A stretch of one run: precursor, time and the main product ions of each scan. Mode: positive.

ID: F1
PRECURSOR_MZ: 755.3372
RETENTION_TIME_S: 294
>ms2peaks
107.050;829
129.070;808
167.083;999
183.116;765
195.118;850
267.051;765
375.211;787
428.225;659
443.198;765
695.315;723
//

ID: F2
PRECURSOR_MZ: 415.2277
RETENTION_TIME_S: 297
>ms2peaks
107.083;75
117.071;111
119.085;999
120.088;103
135.083;164
229.140;65
281.140;77
379.242;79
413.208;87
413.268;79
//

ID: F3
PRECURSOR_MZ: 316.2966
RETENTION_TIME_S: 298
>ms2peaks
105.033;217
106.039;91
115.089;76
149.060;999
150.062;192
263.237;113
279.055;113
280.257;126
298.273;161
299.276;208
//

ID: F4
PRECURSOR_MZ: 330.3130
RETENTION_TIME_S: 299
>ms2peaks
105.034;196
149.060;867
150.063;194
211.207;118
264.266;121
265.272;85
277.252;109
294.280;999
295.281;227
312.289;129
//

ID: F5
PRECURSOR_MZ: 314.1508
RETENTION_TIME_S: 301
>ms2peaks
105.033;220
125.028;65
149.059;999
150.064;104
152.114;78
168.202;62
232.063;65
277.216;109
279.205;78
294.167;65
//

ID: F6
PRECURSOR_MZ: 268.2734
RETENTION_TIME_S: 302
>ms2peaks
116.060;469
133.102;509
141.128;571
172.100;550
181.120;469
239.200;999
250.249;978
251.125;489
251.200;734
266.188;469
//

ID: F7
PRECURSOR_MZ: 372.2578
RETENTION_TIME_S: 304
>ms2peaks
235.123;41
251.155;50
284.142;58
312.158;53
313.165;42
328.192;61
340.180;185
341.187;85
356.212;999
357.214;257
//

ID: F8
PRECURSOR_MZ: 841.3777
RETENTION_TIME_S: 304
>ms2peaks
91.053;695
128.061;651
143.081;760
198.134;804
221.129;587
241.122;630
279.167;804
481.211;999
752.301;587
830.894;630
//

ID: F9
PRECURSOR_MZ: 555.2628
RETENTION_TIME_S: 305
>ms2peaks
109.103;713
119.084;999
125.099;595
143.110;642
231.178;642
245.140;713
284.224;713
331.196;642
537.335;690
553.332;690
//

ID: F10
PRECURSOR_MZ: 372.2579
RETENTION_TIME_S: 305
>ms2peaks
251.156;69
312.158;50
327.188;45
328.193;65
340.182;177
341.183;51
356.213;999
357.214;238
//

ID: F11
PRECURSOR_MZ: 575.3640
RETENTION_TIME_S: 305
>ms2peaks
227.128;825
245.137;479
337.104;395
365.140;454
369.226;489
387.238;999
415.234;710
416.232;383
539.315;669
557.331;759
//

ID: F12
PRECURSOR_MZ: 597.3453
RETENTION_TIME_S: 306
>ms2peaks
98.108;139
125.097;310
165.061;150
190.118;150
193.067;139
227.128;208
318.976;139
388.235;198
577.365;155
595.344;999
//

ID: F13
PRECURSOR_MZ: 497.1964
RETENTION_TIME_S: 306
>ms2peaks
125.021;741
143.110;773
225.019;741
228.889;741
261.110;999
263.083;838
289.230;773
333.331;773
429.181;903
435.979;741
//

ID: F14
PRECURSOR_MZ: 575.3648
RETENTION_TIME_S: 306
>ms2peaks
227.128;838
337.104;288
369.226;607
387.238;999
388.240;251
415.232;512
539.319;510
540.328;270
557.330;699
558.333;193
//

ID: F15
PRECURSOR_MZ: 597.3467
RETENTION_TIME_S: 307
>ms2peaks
133.099;172
193.079;147
245.142;166
349.189;166
387.237;159
388.243;147
467.271;147
559.340;172
594.333;202
595.345;999
//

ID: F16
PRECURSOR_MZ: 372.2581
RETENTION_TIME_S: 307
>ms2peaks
235.126;91
236.131;63
252.155;63
285.146;68
324.148;55
340.182;239
341.184;109
356.213;999
357.217;306
370.291;89
//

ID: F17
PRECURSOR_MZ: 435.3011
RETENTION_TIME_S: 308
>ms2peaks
105.001;294
113.095;529
119.085;552
121.039;999
122.044;294
227.124;317
234.196;352
310.118;294
417.273;705
418.280;447
//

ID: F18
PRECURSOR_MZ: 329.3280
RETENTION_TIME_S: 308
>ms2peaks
105.032;82
127.108;76
128.110;53
149.059;427
185.118;65
226.109;61
265.073;55
268.263;999
269.269;192
270.266;57
//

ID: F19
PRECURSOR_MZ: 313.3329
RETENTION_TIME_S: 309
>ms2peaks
95.087;199
105.033;268
149.060;966
150.062;153
268.263;999
269.268;264
277.217;199
281.195;139
294.280;361
295.278;171
//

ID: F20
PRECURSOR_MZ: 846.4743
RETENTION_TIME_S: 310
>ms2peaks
107.085;55
119.085;433
135.080;176
281.137;60
415.211;999
416.215;246
417.216;54
432.239;266
433.242;70
437.194;701
//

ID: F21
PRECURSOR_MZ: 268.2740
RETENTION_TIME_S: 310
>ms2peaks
105.026;209
135.082;391
169.050;990
178.057;426
227.076;217
236.087;999
237.092;252
246.091;235
249.135;217
260.060;217
//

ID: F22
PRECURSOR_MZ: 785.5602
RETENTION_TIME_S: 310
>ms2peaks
268.264;999
269.268;195
371.326;605
372.330;322
437.192;44
//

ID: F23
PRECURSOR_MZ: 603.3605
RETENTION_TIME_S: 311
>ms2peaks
125.095;263
227.128;547
397.222;582
398.225;138
415.233;999
416.235;521
567.318;546
568.320;117
585.327;371
586.330;192
//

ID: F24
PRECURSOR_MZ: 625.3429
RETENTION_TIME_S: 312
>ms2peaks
211.088;144
227.129;100
310.233;138
337.103;999
337.234;120
338.108;161
417.239;88
437.216;120
587.331;91
623.370;155
//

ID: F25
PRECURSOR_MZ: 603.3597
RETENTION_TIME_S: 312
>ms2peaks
227.128;663
261.108;290
365.135;358
397.220;646
415.233;999
416.238;272
417.236;293
549.305;270
567.317;573
585.326;661
//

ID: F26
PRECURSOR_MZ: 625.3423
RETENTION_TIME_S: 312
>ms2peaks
335.222;427
337.104;999
337.237;265
338.107;277
339.098;259
339.179;259
416.235;223
437.185;217
623.367;217
623.411;217
//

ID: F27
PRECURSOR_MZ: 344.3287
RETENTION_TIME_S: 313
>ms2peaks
105.034;282
141.164;64
163.076;581
164.077;47
165.081;54
278.281;191
306.280;61
308.295;999
309.297;229
326.304;153
//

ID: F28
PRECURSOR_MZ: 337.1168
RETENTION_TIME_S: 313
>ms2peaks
187.098;115
211.079;115
214.178;178
219.144;120
258.108;130
259.175;221
275.206;125
294.143;115
301.175;115
335.218;999
//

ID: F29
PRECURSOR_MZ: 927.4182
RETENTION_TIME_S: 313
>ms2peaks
104.064;409
219.123;397
245.132;433
305.191;445
365.212;975
507.238;578
567.260;686
923.020;999
924.022;518
925.023;469
//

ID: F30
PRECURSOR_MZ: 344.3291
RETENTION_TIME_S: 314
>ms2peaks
105.032;218
163.075;739
164.078;57
225.222;57
278.287;95
290.286;52
308.294;999
309.298;256
326.305;148
327.307;88
//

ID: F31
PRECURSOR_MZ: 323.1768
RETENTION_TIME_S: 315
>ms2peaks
133.063;90
151.069;71
167.070;73
259.170;180
260.175;78
277.132;69
285.278;66
320.782;69
321.108;999
321.201;402
//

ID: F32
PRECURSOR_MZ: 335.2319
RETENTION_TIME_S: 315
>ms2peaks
105.032;999
106.037;672
149.060;654
159.077;465
205.053;500
226.082;603
248.094;448
324.142;482
333.205;551
333.308;465
//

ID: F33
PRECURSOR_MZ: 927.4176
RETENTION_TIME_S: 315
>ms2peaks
129.070;556
169.098;556
365.211;645
417.181;683
447.208;468
507.244;443
567.255;569
627.272;443
923.010;999
924.009;810
//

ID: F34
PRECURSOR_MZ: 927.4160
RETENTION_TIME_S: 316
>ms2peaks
117.071;298
247.148;261
263.134;253
507.238;216
627.268;246
923.013;999
924.005;537
925.052;224
925.373;231
925.474;246
//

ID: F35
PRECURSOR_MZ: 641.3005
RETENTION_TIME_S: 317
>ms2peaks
131.083;762
143.090;559
171.116;525
199.150;999
215.022;491
287.161;508
437.246;525
639.269;644
639.340;559
639.387;576
//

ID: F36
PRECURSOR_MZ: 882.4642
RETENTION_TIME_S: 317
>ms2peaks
119.084;253
155.069;999
173.080;233
217.104;331
219.107;227
390.173;195
863.462;240
865.398;694
866.407;344
867.411;409
//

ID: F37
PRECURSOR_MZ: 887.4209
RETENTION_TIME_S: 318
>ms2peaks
133.072;783
196.113;729
239.129;999
263.086;756
285.099;783
316.307;702
327.142;756
365.135;702
551.240;702
681.432;729
//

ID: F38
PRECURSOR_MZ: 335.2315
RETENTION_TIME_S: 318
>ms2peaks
105.035;859
111.041;539
111.085;599
149.061;999
150.060;839
151.149;500
172.038;479
262.267;479
291.130;460
333.209;799
//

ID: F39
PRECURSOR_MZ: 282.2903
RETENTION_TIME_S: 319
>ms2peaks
139.031;222
193.934;242
195.151;282
199.101;222
205.190;232
211.217;242
252.269;999
253.130;262
264.266;363
265.163;222
//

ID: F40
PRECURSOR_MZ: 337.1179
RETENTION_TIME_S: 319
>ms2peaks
150.067;152
163.078;139
176.003;139
178.096;152
192.078;139
277.059;139
292.033;152
318.142;152
335.182;209
335.220;999
//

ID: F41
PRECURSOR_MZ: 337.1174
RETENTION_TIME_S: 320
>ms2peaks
105.030;126
149.011;115
153.099;126
198.034;115
246.225;240
251.125;136
272.938;120
276.821;131
294.245;126
335.218;999
//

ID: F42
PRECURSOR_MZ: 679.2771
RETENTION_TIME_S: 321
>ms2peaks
105.032;78
149.061;62
243.151;60
254.143;49
337.104;434
362.330;83
365.135;999
365.189;64
366.138;237
367.144;84
//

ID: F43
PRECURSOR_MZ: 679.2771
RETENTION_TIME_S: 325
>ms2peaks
337.105;443
338.109;101
365.135;999
366.141;169
//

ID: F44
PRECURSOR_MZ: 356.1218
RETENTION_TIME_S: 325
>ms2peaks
105.034;212
134.922;43
135.084;43
141.162;47
149.059;999
163.075;47
275.886;47
287.157;50
291.041;65
317.339;52
//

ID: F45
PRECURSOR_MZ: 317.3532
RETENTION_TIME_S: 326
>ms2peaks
105.034;225
106.036;84
149.060;999
150.063;240
//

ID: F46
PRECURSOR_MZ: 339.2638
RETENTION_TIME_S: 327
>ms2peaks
337.104;999
//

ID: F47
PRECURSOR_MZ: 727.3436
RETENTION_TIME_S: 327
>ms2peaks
131.085;534
171.119;410
181.107;383
225.164;698
253.190;424
337.104;958
411.234;999
472.178;410
647.307;397
725.370;424
//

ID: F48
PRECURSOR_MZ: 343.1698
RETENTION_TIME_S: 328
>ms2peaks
97.970;41
105.033;410
139.111;41
163.076;999
169.124;42
229.076;41
294.153;47
//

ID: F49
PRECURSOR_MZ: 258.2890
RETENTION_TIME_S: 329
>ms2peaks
149.057;292
163.076;999
185.110;314
208.082;314
239.134;359
240.267;393
241.227;314
241.274;494
243.202;427
256.266;438
//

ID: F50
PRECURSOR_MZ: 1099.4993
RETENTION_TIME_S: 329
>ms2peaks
107.083;493
223.148;399
619.313;493
679.309;786
739.329;599
799.343;799
800.356;466
859.378;999
860.407;399
1039.428;399
//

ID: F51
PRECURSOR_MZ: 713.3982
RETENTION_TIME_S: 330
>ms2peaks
227.136;868
269.131;710
274.180;736
320.309;762
337.104;999
401.205;868
427.251;684
459.950;710
554.784;710
698.388;736
//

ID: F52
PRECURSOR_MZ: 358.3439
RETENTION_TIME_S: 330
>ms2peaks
93.068;56
105.034;301
163.077;999
164.081;88
194.943;64
214.058;54
222.121;48
300.291;76
322.309;183
356.281;64
//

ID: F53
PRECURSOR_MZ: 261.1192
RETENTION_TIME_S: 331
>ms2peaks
109.063;624
117.058;500
170.066;500
171.134;458
182.095;520
197.195;458
201.163;479
205.161;458
212.117;604
259.280;999
//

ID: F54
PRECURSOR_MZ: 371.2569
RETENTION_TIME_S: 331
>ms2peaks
105.030;403
107.084;701
127.111;567
149.059;448
171.101;641
172.104;492
189.113;462
227.124;999
261.112;418
268.267;656
//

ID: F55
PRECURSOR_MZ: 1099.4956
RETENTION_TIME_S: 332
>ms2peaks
131.084;626
198.103;694
219.117;745
311.155;626
739.336;999
799.355;948
919.387;745
979.421;728
1095.504;745
1096.500;626
//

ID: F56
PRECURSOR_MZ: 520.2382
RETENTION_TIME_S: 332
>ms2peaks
105.033;210
124.999;87
149.060;999
150.063;99
184.076;201
185.077;183
193.087;180
293.099;258
337.129;261
480.488;93
//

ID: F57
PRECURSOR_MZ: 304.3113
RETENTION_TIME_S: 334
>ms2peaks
113.058;318
119.010;252
181.077;252
199.170;428
202.154;285
212.235;999
213.240;296
231.132;263
276.170;274
301.966;263
//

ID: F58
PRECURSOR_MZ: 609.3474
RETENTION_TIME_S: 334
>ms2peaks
139.121;391
147.121;347
219.059;347
231.102;376
298.165;347
311.128;478
339.252;492
427.382;362
440.257;347
607.339;999
//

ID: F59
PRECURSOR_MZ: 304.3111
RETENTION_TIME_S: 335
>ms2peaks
91.057;359
95.081;359
109.107;375
113.063;437
169.080;343
201.126;359
206.019;359
212.233;999
213.239;640
289.216;359
//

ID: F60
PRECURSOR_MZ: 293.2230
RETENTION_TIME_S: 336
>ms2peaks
149.095;478
151.112;684
163.112;651
177.160;413
179.143;391
181.002;358
205.120;424
223.133;999
277.214;347
291.192;684
//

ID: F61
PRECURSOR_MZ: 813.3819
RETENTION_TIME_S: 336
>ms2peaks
129.069;703
141.069;703
145.100;999
196.120;759
311.206;722
393.196;851
513.261;629
574.270;685
621.287;685
732.350;685
//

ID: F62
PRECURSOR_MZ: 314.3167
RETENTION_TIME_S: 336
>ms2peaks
105.034;580
106.037;78
109.103;96
149.061;999
150.063;83
151.063;103
225.144;67
294.217;85
296.294;289
297.293;175
//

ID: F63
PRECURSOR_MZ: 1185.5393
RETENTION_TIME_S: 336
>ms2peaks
193.102;706
443.254;810
444.264;568
765.359;896
886.391;810
945.401;999
946.412;792
1065.455;965
1066.438;654
1125.468;706
//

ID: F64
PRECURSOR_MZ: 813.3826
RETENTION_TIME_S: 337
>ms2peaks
116.061;973
129.075;710
165.094;684
181.101;684
187.109;710
196.002;710
223.146;894
230.045;684
251.181;999
311.205;920
//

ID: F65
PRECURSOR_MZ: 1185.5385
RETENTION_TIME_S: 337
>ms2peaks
196.116;375
766.340;375
826.389;384
885.393;394
946.423;999
1005.421;922
1006.445;442
1066.453;500
1125.468;538
1182.540;519
//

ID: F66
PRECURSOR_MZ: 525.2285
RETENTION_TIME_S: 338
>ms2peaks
125.096;414
135.116;177
199.169;999
200.118;191
264.128;204
313.175;184
415.116;177
453.322;210
522.352;414
523.296;223
//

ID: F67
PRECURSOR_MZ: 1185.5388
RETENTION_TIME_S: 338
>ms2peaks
179.087;608
197.130;608
233.129;622
563.293;796
825.363;594
886.380;767
1005.439;898
1006.423;999
1065.442;695
1181.558;622
//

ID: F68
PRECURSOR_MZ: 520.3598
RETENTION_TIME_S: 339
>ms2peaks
104.107;344
117.092;284
125.000;471
163.076;213
184.073;999
185.078;85
221.117;94
323.150;75
502.331;196
503.338;92
//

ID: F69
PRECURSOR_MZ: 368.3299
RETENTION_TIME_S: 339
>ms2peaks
106.085;158
132.115;97
161.130;80
228.087;84
277.214;131
282.276;80
307.263;624
308.264;188
351.247;84
366.139;999
//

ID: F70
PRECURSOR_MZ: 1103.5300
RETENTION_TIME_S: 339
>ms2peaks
155.072;999
184.078;396
195.121;412
215.034;428
235.127;396
337.211;428
800.361;650
1099.449;983
1099.531;602
1100.449;983
//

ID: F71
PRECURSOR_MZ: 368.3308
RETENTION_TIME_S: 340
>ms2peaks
106.085;159
110.071;95
192.974;95
213.041;110
229.172;98
274.118;95
307.262;571
308.265;295
366.138;999
366.187;136
//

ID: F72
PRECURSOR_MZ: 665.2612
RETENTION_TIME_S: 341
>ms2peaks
251.097;89
308.136;86
337.103;569
349.204;126
351.120;999
352.125;155
353.123;139
509.786;86
592.353;96
646.368;99
//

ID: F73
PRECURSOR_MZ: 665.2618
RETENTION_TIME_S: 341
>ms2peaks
137.137;66
337.103;626
338.107;227
351.120;999
352.122;202
353.128;94
366.134;73
649.403;68
663.401;73
663.444;82
//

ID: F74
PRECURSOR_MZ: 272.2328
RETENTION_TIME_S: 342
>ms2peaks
90.056;447
95.085;179
97.101;113
109.101;465
123.116;126
165.163;103
183.174;999
184.177;221
237.225;84
254.209;95
//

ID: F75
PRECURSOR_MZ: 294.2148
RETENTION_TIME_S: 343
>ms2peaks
109.070;604
147.116;604
149.098;674
157.043;604
159.040;558
222.135;720
231.178;999
238.137;674
279.231;883
292.131;697
//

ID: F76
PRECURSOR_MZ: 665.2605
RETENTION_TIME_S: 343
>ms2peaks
163.072;40
336.934;45
337.104;540
338.109;114
350.989;43
351.119;999
352.122;148
381.193;42
523.328;64
663.400;74
//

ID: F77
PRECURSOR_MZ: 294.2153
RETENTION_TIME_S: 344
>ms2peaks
99.081;683
112.036;999
113.097;683
123.078;972
131.086;631
167.108;710
223.219;683
232.213;683
249.222;841
277.180;657
//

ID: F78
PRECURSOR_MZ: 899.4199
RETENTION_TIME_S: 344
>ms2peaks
95.050;557
145.100;999
206.111;769
221.129;711
223.150;634
267.080;730
284.197;845
316.182;691
518.283;557
895.435;788
//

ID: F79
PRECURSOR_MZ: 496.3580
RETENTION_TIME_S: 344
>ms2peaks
116.060;108
125.000;121
146.069;78
175.107;78
184.074;999
185.074;82
186.074;78
361.247;82
475.394;98
493.272;95
//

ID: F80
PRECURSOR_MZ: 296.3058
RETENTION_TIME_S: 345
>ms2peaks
111.120;291
121.051;329
155.113;354
236.153;316
239.236;380
244.219;304
251.200;316
257.244;354
275.258;291
294.205;999
//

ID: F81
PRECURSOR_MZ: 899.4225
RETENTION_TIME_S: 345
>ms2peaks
117.057;500
129.069;807
131.086;999
183.112;673
277.196;519
309.226;500
351.216;692
675.357;538
780.347;576
895.438;673
//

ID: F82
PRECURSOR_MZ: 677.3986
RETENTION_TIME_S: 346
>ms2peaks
119.086;99
252.194;78
337.104;903
338.105;138
365.134;999
366.137;258
420.202;75
491.315;83
515.323;73
539.243;81
//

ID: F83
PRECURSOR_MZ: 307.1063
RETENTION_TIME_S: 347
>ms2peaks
105.032;123
153.091;291
163.075;469
165.090;254
171.099;100
245.189;108
263.199;140
273.185;119
291.196;999
292.197;219
//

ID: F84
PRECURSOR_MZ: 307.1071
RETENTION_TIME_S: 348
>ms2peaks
105.033;227
163.076;999
164.073;93
165.089;139
171.102;71
245.188;106
263.199;76
291.196;524
292.196;93
305.202;76
//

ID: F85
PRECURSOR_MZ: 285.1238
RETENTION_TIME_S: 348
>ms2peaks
105.034;802
123.120;77
140.944;71
163.076;999
164.078;304
195.076;86
217.193;89
224.131;74
243.232;184
251.206;77
//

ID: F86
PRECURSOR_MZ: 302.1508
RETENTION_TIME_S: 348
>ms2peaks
105.034;348
163.075;999
164.079;135
165.081;44
//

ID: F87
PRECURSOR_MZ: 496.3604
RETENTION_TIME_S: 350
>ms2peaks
98.983;153
104.107;665
124.078;100
124.999;370
184.074;999
185.079;117
475.310;117
478.326;395
479.327;163
494.238;107
//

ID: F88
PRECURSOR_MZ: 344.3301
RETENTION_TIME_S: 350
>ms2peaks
105.033;712
106.086;88
154.074;77
163.074;999
164.080;330
183.143;81
201.055;77
283.260;249
298.108;88
342.355;151
//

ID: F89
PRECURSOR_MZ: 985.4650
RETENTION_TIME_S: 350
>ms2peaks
106.075;611
233.132;795
235.141;917
304.212;611
363.232;999
625.285;693
626.300;754
685.324;591
868.385;591
981.541;632
//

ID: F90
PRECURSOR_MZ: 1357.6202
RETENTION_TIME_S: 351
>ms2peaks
296.164;329
323.183;319
878.421;319
1117.510;754
1177.502;489
1178.501;744
1237.533;807
1297.542;999
1298.535;701
1354.638;372
//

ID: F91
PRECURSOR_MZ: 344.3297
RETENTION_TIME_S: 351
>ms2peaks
105.033;999
106.034;90
106.087;170
163.075;892
164.078;156
271.170;97
283.262;707
284.263;205
316.148;104
341.220;101
//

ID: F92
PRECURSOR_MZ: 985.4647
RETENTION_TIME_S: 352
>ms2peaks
145.097;883
303.212;767
363.228;999
423.246;883
505.259;767
685.316;790
745.350;720
805.370;836
865.371;999
981.481;953
//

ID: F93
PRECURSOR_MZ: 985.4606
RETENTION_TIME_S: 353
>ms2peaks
119.085;999
135.116;882
179.086;906
195.116;836
207.116;766
565.283;906
685.321;743
904.418;952
981.476;836
982.468;906
//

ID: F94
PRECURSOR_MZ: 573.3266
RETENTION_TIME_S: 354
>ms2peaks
98.983;83
261.113;128
313.273;999
314.276;318
317.064;80
337.105;186
365.136;277
537.279;140
555.285;200
556.291;93
//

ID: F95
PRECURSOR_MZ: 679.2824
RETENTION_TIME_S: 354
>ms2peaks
337.105;999
338.107;190
339.109;61
365.135;731
366.140;237
367.140;52
677.328;60
//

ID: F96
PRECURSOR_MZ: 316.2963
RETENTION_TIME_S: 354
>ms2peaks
105.033;223
106.039;100
106.087;999
149.060;896
150.064;228
255.233;573
256.232;103
295.026;92
298.270;117
314.232;144
//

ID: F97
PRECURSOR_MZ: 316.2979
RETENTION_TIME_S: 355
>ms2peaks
105.035;216
106.086;999
107.088;84
149.060;485
150.062;104
186.087;46
255.231;241
256.235;93
298.270;123
314.336;70
//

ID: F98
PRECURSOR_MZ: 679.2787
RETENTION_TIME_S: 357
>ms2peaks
337.104;999
338.108;231
365.136;532
366.140;212
//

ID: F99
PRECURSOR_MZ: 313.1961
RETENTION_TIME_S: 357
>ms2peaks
105.033;222
137.092;77
149.060;999
150.062;119
152.985;77
156.112;93
163.074;74
192.094;84
255.151;100
313.193;77
//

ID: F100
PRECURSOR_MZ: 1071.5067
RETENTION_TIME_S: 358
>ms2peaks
141.068;582
218.108;671
251.181;477
389.238;522
449.285;611
831.377;745
891.408;462
990.459;522
1067.514;999
1069.521;597
//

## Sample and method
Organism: Homo sapiens
Mass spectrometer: maXis
Material: skin swab
Study: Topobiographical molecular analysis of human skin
